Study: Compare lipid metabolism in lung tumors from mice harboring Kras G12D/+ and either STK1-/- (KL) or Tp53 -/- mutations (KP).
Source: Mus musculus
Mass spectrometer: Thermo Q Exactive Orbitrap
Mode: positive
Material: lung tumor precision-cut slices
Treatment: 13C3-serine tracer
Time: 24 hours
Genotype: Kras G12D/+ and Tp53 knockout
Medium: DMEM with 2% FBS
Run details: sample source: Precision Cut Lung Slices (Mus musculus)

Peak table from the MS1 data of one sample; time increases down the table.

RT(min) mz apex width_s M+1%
16.61 546.524 5.8e6 6 37
16.62 900.742 1.6e6 19 -
16.63 537.524 2.3e6 39 -
16.63 891.780 9.1e5 43 -
16.63 909.857 6.8e5 38 -
16.63 929.735 6.5e5 20 -
16.65 863.747 1.6e6 27 -
16.65 809.490 1.5e6 7 34
16.65 957.788 9.5e5 40 -
16.65 993.712 6.8e5 25 52
16.66 974.728 1.8e6 25 42
16.66 841.764 1.4e6 35 51
16.66 989.699 8.8e5 25 -
16.66 944.838 5.9e5 34 -
16.67 976.735 3.4e6 25 59
16.67 628.623 1.8e6 8 41
16.67 593.586 1.6e6 7 46
16.67 611.597 1.5e6 7 38
16.68 914.763 1.1e6 24 -
16.68 840.766 6.9e5 16 -
16.69 902.721 2.3e6 23 63
16.69 992.709 1.0e6 26 -
16.69 926.755 1.0e6 36 -
16.69 939.785 6.5e5 27 -
16.69 915.683 5.7e5 16 67
16.69 697.653 8.0e5 15 -
16.69 918.694 7.3e5 18 -
16.69 959.855 5.9e5 12 -
16.70 960.799 8.1e5 38 -
16.70 1001.790 5.7e5 24 -
16.71 973.725 2.6e6 25 -
16.71 913.761 2.1e6 26 -
16.71 900.775 1.5e6 18 -
16.71 784.644 1.2e6 8 47
16.71 990.702 6.3e5 24 48
16.71 933.831 5.8e5 25 -
16.72 911.787 1.9e6 39 37
16.73 899.710 2.0e6 21 56
16.73 711.632 6.7e5 15 -
16.74 958.791 5.9e5 44 -
16.75 856.739 1.0e6 21 61
16.75 935.840 7.1e5 20 -
16.76 907.773 4.3e6 36 -
16.76 923.745 1.2e6 24 63
16.76 863.691 6.2e6 13 66
16.76 710.629 1.3e6 15 -
16.76 724.717 7.5e5 9 51
16.76 888.766 5.8e5 27 -
16.77 910.783 3.5e6 39 -
16.77 885.673 1.5e6 12 66
16.77 934.767 9.2e5 13 -
16.77 927.758 5.6e5 30 -
16.78 930.756 1.2e6 13 76
16.79 914.815 7.2e5 29 -
16.80 627.534 1.2e6 15 58
16.81 868.815 3.0e6 27 -
16.81 1497.053 1.9e6 13 -
16.81 749.690 9.0e5 21 29
16.82 908.776 2.3e6 40 -
16.82 933.764 1.8e6 11 -
16.82 1502.009 9.7e5 12 100
16.82 866.808 9.4e5 24 -
16.82 880.760 6.6e5 7 -
16.83 859.750 9.9e5 19 56
16.83 1018.785 4.1e6 13 69
16.83 751.636 2.2e6 21 -
16.83 1498.057 1.9e6 12 51
16.83 1480.026 1.7e6 12 77
16.83 696.650 1.5e6 19 -
16.83 917.826 1.0e6 22 -
16.84 867.811 5.7e6 26 -
16.84 864.801 4.4e6 23 58
16.84 869.818 8.8e5 27 -
16.84 864.766 6.9e5 14 73
16.85 1021.795 5.2e6 13 65
16.85 661.613 1.0e6 18 -
16.86 918.828 6.0e5 23 -
16.87 656.618 6.8e5 8 49
16.88 505.498 1.4e6 7 34
16.88 752.639 1.2e6 21 34
16.88 676.608 1.0e6 23 -
16.88 572.540 8.7e5 9 -
16.90 522.524 2.0e6 8 37
16.90 692.691 3.9e6 8 48
16.90 670.649 1.2e6 20 55
16.90 986.853 7.4e5 25 82
16.91 674.680 2.7e6 8 50
16.91 675.605 1.9e6 21 -
16.93 815.700 2.0e6 2 55
16.93 813.684 1.6e6 2 54
16.93 650.644 1.4e6 2 -
16.93 850.785 7.8e5 3 -
16.93 900.802 7.3e5 4 66
16.93 853.796 7.1e5 2 -
16.93 786.601 7.0e5 4 36
16.93 890.782 5.8e5 29 -
16.95 770.664 7.3e5 8 53
16.96 942.694 6.4e5 14 -
16.96 760.645 1.1e6 10 52
16.97 926.720 2.7e6 12 53
16.97 923.710 2.2e6 13 65
16.97 1031.876 6.0e5 28 -
16.97 1421.023 5.6e5 10 -
16.98 932.807 2.0e6 22 67
16.99 879.723 7.7e5 14 -
17.00 723.669 1.1e6 13 25
17.00 939.684 6.6e5 13 62
17.03 722.666 1.9e6 14 -
17.03 878.720 1.3e6 12 -
17.03 875.710 1.6e6 12 -
17.03 1028.864 6.8e5 49 -
17.03 687.628 6.6e5 13 50
17.05 840.767 8.4e5 8 -
17.06 835.750 1.3e6 17 47
17.06 549.488 5.9e5 11 39
17.08 736.645 4.3e6 10 46
17.08 813.787 1.3e6 13 -
17.09 817.800 1.3e6 12 -
17.09 832.739 1.0e6 17 59
17.09 938.817 6.1e5 28 -
17.09 822.817 5.6e5 15 -
17.09 823.739 5.5e5 16 -
17.10 819.807 1.2e6 14 -
17.10 799.679 1.1e6 13 -
17.10 914.782 9.7e5 10 -
17.10 803.692 9.3e5 14 -
17.10 941.828 8.2e5 26 -
17.10 1447.038 1.2e6 12 79
17.10 812.783 1.0e6 13 -
17.11 806.763 2.3e6 14 -
17.11 823.820 7.3e5 14 48
17.12 809.773 3.5e6 14 47
17.12 815.793 9.9e5 13 71
17.12 820.810 8.2e5 11 -
17.12 814.790 7.3e5 12 -
17.13 801.747 2.4e6 14 -
17.13 1430.011 8.9e5 14 80
17.14 803.753 2.9e6 14 69
17.14 821.814 1.3e6 13 -
17.14 577.519 1.2e6 31 -
17.14 817.765 5.8e5 25 -
17.14 800.682 5.8e5 12 -
17.15 688.603 5.6e6 13 48
17.15 807.767 4.0e6 13 54
17.15 805.760 3.3e6 14 -
17.15 980.864 2.6e6 82 -
17.15 811.780 2.1e6 14 -
17.15 802.689 2.0e6 13 -
17.15 802.750 2.0e6 14 -
17.15 818.723 1.8e6 17 55
17.15 561.524 1.4e6 24 -
17.15 818.803 8.7e5 14 -
17.15 693.558 7.0e5 13 -
17.16 982.862 1.8e6 47 -
17.16 822.737 1.3e6 18 -
17.17 1451.994 6.3e5 13 90
17.18 821.733 2.6e6 16 -
17.18 812.655 1.1e6 7 58
17.19 598.577 8.7e5 9 48
17.19 897.835 6.9e5 13 -
17.20 876.704 4.3e6 15 53
17.20 884.790 2.0e6 11 -
17.20 892.819 7.0e5 12 -
17.21 879.775 5.2e6 13 60
17.21 877.768 4.5e6 13 72
17.21 875.765 3.8e6 24 76
17.21 981.860 3.0e6 52 -
17.21 885.794 2.5e6 12 54
17.21 874.698 1.5e6 14 -
17.21 892.678 1.2e6 15 64
17.21 889.809 9.8e5 13 -
17.21 746.665 9.6e5 8 70
17.21 1008.895 9.3e5 47 -
17.21 840.748 8.2e5 17 19
17.21 894.828 7.9e5 35 -
17.21 889.668 7.3e5 15 -
17.23 895.829 9.0e5 14 57
17.24 883.789 4.7e6 13 -
17.24 891.817 1.3e6 19 -
17.24 901.759 6.7e5 12 78
17.24 873.695 2.4e6 15 -
17.24 893.825 1.4e6 35 -
17.25 953.738 2.7e6 17 -
17.25 562.527 6.5e5 25 -
17.26 839.746 1.3e6 26 -
17.26 838.749 1.2e6 9 -
17.26 977.791 7.8e5 16 65
17.26 989.802 7.6e5 14 -
17.29 949.725 3.2e6 18 77
17.29 968.709 1.4e6 17 65
17.29 954.742 9.4e5 16 30
17.29 1009.898 7.2e5 37 -
17.29 918.694 5.6e5 16 -
17.30 952.735 4.5e6 17 -
17.30 902.720 2.1e6 15 54
17.31 910.765 7.1e5 20 41
17.33 965.699 1.1e6 17 63
17.33 786.661 8.2e5 13 -
17.34 722.666 1.9e6 9 48
17.36 906.755 1.4e6 28 59
